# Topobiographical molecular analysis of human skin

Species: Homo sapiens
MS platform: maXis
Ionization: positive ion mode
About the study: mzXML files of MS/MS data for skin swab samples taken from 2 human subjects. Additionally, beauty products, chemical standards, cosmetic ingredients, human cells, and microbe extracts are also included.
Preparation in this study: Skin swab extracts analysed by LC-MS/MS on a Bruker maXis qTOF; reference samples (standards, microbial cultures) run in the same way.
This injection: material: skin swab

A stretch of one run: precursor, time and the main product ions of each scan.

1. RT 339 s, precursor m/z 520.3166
98.9825[13]
104.1058[57]
105.0331[13]
117.0889[13]
119.0898[11]
124.9978[26]
126.0065[9]
153.0891[9]
155.1054[14]
163.0730[63]
166.0627[10]
184.0711[100]
185.0697[13]
193.0969[11]
221.1143[21]
233.0737[10]
248.1367[9]
262.1079[10]
337.0995[13]
502.3285[30]
503.3197[12]
507.4859[11]

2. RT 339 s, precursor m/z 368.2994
95.0832[10]
105.0295[18]
106.0842[24]
121.1030[7]
133.1139[7]
137.1327[8]
148.1192[8]
177.0880[8]
184.1442[8]
225.1176[8]
254.2496[7]
267.0590[8]
277.2093[12]
278.2139[14]
297.0594[8]
307.2613[65]
308.2610[11]
331.0684[8]
347.1988[11]
351.2526[10]
365.1313[14]
366.1363[100]

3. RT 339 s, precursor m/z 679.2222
129.0645[3]
159.1099[3]
164.0810[3]
167.1102[3]
197.0957[4]
199.1132[4]
337.1031[57]
337.2756[4]
338.1041[7]
361.7251[3]
365.1333[100]
366.1368[13]
367.1406[4]
368.3155[5]
375.7277[3]
387.1979[3]
391.2418[3]
411.2885[3]
473.3386[3]
490.2130[3]
491.2083[3]
639.1807[3]

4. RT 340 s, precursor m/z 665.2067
110.1037[8]
123.0800[8]
155.0162[9]
167.1024[8]
173.1311[8]
184.1171[7]
215.0254[7]
231.1139[8]
337.1020[47]
337.2465[8]
338.1044[14]
349.1945[7]
351.1184[100]
351.2111[12]
352.1224[14]
365.1304[38]
383.7315[8]
411.2399[12]
415.0750[8]
465.1085[8]
609.4150[10]
648.8068[8]

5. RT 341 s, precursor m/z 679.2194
116.0695[3]
163.1476[3]
185.1437[3]
227.0307[4]
242.1136[3]
249.1680[3]
267.0816[3]
323.1754[3]
337.1011[54]
337.2014[3]
338.1055[7]
344.1565[4]
348.6598[4]
351.1197[17]
352.1183[6]
363.2352[3]
365.1347[100]
366.1377[23]
366.1815[4]
367.1339[4]
411.2253[3]
625.3744[4]

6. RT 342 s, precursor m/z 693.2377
105.0416[10]
105.0661[8]
141.0931[8]
149.0586[14]
155.0681[8]
178.0892[8]
227.1264[7]
228.1162[9]
229.1172[7]
237.1247[9]
239.1742[8]
271.1353[7]
351.1170[80]
352.1218[27]
365.1323[100]
366.1382[37]
367.1406[9]
378.6695[10]
381.1014[11]
399.2055[7]
507.2583[7]
579.3044[8]

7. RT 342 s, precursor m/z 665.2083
105.0339[6]
107.0891[7]
130.1553[6]
141.1176[10]
163.0754[7]
168.9966[7]
169.0819[10]
175.1459[11]
179.0004[7]
241.0759[6]
272.2594[6]
297.1515[6]
298.2389[7]
337.1010[89]
338.1097[16]
351.1175[100]
352.1218[27]
365.1361[18]
366.1342[8]
368.2690[8]
661.4006[10]
663.3297[10]

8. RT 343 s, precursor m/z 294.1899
97.0316[57]
100.0770[76]
106.0753[54]
112.0362[59]
115.0735[54]
145.0166[62]
145.0621[59]
177.1249[73]
183.1445[65]
193.0968[65]
203.0884[65]
209.1163[54]
219.2087[89]
232.1760[62]
237.0422[54]
239.0944[57]
251.2373[59]
257.1534[62]
265.2244[57]
275.1952[57]
277.2138[100]
292.1419[70]

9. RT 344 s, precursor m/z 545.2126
90.0534[3]
95.0857[3]
105.0328[8]
111.0844[2]
123.0404[3]
143.0992[3]
149.9737[2]
177.0899[6]
178.0928[4]
183.1717[3]
187.1403[3]
213.1077[3]
272.2208[100]
273.2220[20]
300.1893[2]
313.2387[4]
337.1000[7]
372.2138[2]
380.2037[3]
401.2187[2]
524.2585[2]
543.3509[3]

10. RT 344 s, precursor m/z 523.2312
88.9582[5]
105.0325[24]
107.0852[6]
111.0406[11]
177.0899[100]
178.0913[14]
181.0120[6]
195.1023[7]
201.1110[42]
202.1126[8]
249.1023[5]
272.2219[5]
296.1316[6]
337.0995[7]
365.1402[6]
377.1928[73]
378.1982[18]
395.2060[6]
401.2154[18]
402.2141[9]
505.2394[14]
507.2488[10]

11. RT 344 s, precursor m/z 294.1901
96.9573[69]
102.0899[93]
105.0384[83]
107.0852[72]
112.0356[79]
114.0947[79]
127.1137[69]
157.0852[79]
159.1125[72]
165.0401[72]
177.1595[93]
178.9981[66]
194.1039[66]
221.2299[79]
223.1622[72]
225.1595[90]
237.2186[79]
238.1028[69]
249.2153[100]
256.1712[76]
269.9585[83]
275.1937[90]

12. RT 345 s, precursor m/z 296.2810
97.0670[46]
109.1030[42]
112.0345[33]
113.1008[53]
128.0636[35]
159.1125[37]
165.0868[39]
171.0994[33]
177.0904[100]
178.1214[42]
197.0155[35]
229.1567[37]
233.2317[47]
235.2369[37]
239.8577[39]
241.2082[39]
257.2499[61]
276.1850[37]
277.2143[37]
279.0496[35]
283.1763[42]
294.2047[49]

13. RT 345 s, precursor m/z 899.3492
93.0700[57]
105.0679[43]
117.0667[86]
133.0979[55]
139.0790[51]
141.0679[73]
144.0631[49]
178.0710[47]
193.0942[45]
195.1171[78]
205.1593[43]
233.1861[63]
236.1434[61]
277.1928[100]
279.1559[49]
462.1294[45]
464.3331[53]
533.3133[69]
539.2526[47]
556.3951[45]
631.2738[45]
849.3469[75]

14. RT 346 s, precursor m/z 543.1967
105.0339[54]
163.0734[68]
177.0887[93]
181.1217[60]
185.0628[40]
217.0772[47]
261.1121[63]
262.1113[56]
279.2324[42]
331.2713[46]
337.0999[100]
349.1170[44]
361.7518[53]
362.2398[44]
363.2448[46]
375.1982[67]
488.3137[44]
498.4840[46]
505.3358[67]
507.4966[67]
540.1972[46]
541.3076[67]

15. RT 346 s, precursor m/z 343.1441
105.0329[42]
105.0704[4]
107.0133[4]
112.0862[4]
153.0585[4]
163.0736[100]
164.0762[14]
183.1018[4]
187.0941[4]
196.0963[7]
233.9185[5]
295.1574[4]
297.1624[5]
299.0847[5]
302.2184[4]
311.1452[4]
313.2036[4]
317.7094[5]
323.2581[6]
325.2056[4]
327.2524[7]
341.3503[18]

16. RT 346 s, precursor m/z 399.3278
105.0398[6]
107.0832[6]
217.0948[5]
228.0596[4]
228.1377[5]
230.1843[4]
251.0990[4]
275.1083[5]
275.1577[4]
276.1414[5]
295.1916[4]
296.2917[100]
297.2964[30]
297.3406[5]
299.1810[5]
300.1068[4]
328.0550[5]
330.1974[4]
351.1706[4]
373.1927[5]
377.7076[5]
378.2255[5]

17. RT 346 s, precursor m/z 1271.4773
112.0799[42]
181.1003[68]
262.1693[61]
323.1723[47]
451.3714[44]
530.2982[53]
651.2814[50]
731.3381[42]
851.3739[44]
911.4108[65]
971.4036[44]
1031.4459[48]
1091.4760[52]
1092.4811[52]
1094.5186[45]
1131.5170[53]
1151.4874[84]
1152.5051[100]
1211.5099[85]
1212.4581[53]
1267.5947[66]
1268.5753[71]

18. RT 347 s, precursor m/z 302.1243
103.0767[2]
105.0323[31]
106.0338[3]
107.0832[2]
113.0544[2]
124.0194[2]
139.1143[2]
143.9868[2]
161.1353[1]
162.8950[1]
163.0736[100]
164.0777[21]
166.1274[2]
169.0124[2]
178.0896[2]
213.1320[2]
217.1006[2]
247.1639[2]
249.1809[2]
282.1136[2]
285.2210[2]
285.2711[2]

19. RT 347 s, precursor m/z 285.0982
98.9842[3]
105.0326[39]
106.0336[6]
111.1158[4]
125.0955[5]
141.0697[4]
141.0934[4]
150.0590[4]
163.0387[4]
163.0726[100]
164.0784[15]
169.0848[4]
179.1525[4]
187.1648[4]
195.0413[4]
213.1059[4]
225.0791[4]
235.2000[4]
235.2309[4]
251.1981[4]
252.1978[4]
269.1711[5]

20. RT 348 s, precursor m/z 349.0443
100.1049[23]
113.0522[23]
121.0199[24]
123.1132[20]
127.1070[25]
150.0540[23]
151.0948[38]
153.0940[21]
163.0747[30]
173.1574[22]
181.0520[22]
189.1227[20]
217.1474[20]
265.0452[20]
269.0316[24]
286.0507[23]
305.1805[27]
307.0881[100]
308.0998[31]
311.1801[23]
329.0798[52]
329.1936[29]

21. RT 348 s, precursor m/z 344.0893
105.0321[3]
152.0599[10]
153.0660[2]
163.0739[13]
164.0779[2]
168.0551[4]
169.0634[1]
175.0132[1]
187.0313[1]
215.0262[4]
228.0909[3]
233.0338[2]
251.0445[2]
327.0765[100]
328.0794[16]
329.0797[2]

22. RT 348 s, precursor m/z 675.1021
105.0376[2]
149.0587[4]
163.0745[5]
228.0955[3]
233.0341[2]
234.0384[2]
251.0412[2]
315.1169[2]
327.0768[9]
328.0785[17]
329.0817[7]
330.0877[2]
337.1040[3]
339.1919[2]
349.0583[100]
350.0632[17]
351.0631[7]
365.1358[4]
366.1323[2]
367.0669[6]
368.0741[2]
381.2162[2]

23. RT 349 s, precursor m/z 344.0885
95.0832[3]
105.0328[23]
106.0359[7]
107.0831[3]
149.0572[3]
152.0607[7]
153.0649[4]
163.0739[47]
164.0794[8]
168.0506[3]
175.0161[3]
181.1190[3]
215.0266[4]
216.1115[3]
228.0897[3]
233.0358[3]
240.2350[3]
296.3129[3]
305.1562[3]
306.1747[3]
327.0766[100]
328.0786[27]

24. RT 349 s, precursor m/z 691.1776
140.1149[6]
163.0732[9]
165.0962[7]
187.0723[6]
197.1097[6]
213.0526[6]
215.0262[6]
252.0165[6]
277.2169[8]
319.2206[6]
327.0868[9]
349.2009[7]
365.1352[100]
366.1342[25]
381.2201[6]
395.2690[9]
430.7709[6]
457.0957[7]
469.2150[8]
499.2266[7]
530.2415[6]
689.3734[11]

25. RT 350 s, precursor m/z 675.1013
104.1025[10]
105.0318[34]
149.0573[19]
150.0613[9]
163.0749[44]
242.1416[9]
286.1550[9]
315.1134[12]
328.0800[14]
337.1002[45]
349.0579[27]
349.1726[10]
350.0610[12]
351.2524[9]
365.1349[100]
366.1315[15]
407.2077[10]
414.7797[9]
435.3344[9]
451.3217[15]
458.8997[9]
548.7446[10]

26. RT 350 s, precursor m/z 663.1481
159.1150[10]
175.0646[9]
227.1147[10]
241.0816[9]
257.1554[10]
277.2127[9]
309.1003[8]
337.1006[100]
337.2287[8]
338.1054[37]
339.1098[8]
349.2469[10]
363.1711[9]
365.1355[28]
366.1309[20]
384.2851[8]
435.2887[9]
491.3495[9]
504.2263[10]
595.4321[9]
620.7134[9]
661.3694[11]

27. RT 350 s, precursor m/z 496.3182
86.0977[10]
104.1057[56]
125.0001[37]
149.0587[13]
150.0590[10]
157.0816[12]
184.0714[100]
185.0783[20]
217.0773[10]
221.1384[10]
261.1076[23]
262.1060[15]
273.1531[12]
308.6778[11]
313.2706[13]
324.2634[10]
331.1375[10]
337.1060[12]
384.1958[9]
453.1574[10]
478.3330[21]
479.3280[25]

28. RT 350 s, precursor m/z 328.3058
123.1142[6]
127.1205[5]
131.0804[5]
138.9924[5]
152.0612[12]
153.0682[4]
161.1277[5]
170.0713[6]
183.0803[5]
201.0454[5]
213.1582[5]
218.9825[4]
228.0898[4]
247.0890[4]
265.2509[5]
275.2040[7]
280.2970[11]
286.2812[10]
292.2983[16]
310.3080[100]
311.3121[31]
312.3169[7]

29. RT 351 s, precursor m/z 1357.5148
121.1031[34]
167.0866[33]
231.1295[36]
255.1700[36]
259.1169[33]
367.2558[33]
616.3274[40]
625.3490[33]
937.4139[33]
1057.4440[41]
1057.4652[58]
1177.4961[100]
1178.4661[55]
1237.5250[83]
1238.5304[40]
1239.5522[50]
1240.5233[36]
1297.5345[79]
1298.5450[64]
1299.5608[46]
1353.6306[46]
1354.6418[53]

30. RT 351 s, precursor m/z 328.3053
105.0339[8]
109.1006[4]
127.0577[5]
145.0887[5]
149.0577[19]
157.0055[4]
159.1126[5]
177.0934[5]
183.1206[5]
234.1070[6]
239.2389[6]
251.0503[4]
267.2754[4]
268.1552[4]
271.2243[5]
280.2976[11]
281.3293[5]
285.2767[8]
292.3037[7]
309.2683[5]
310.3101[100]
311.3073[12]
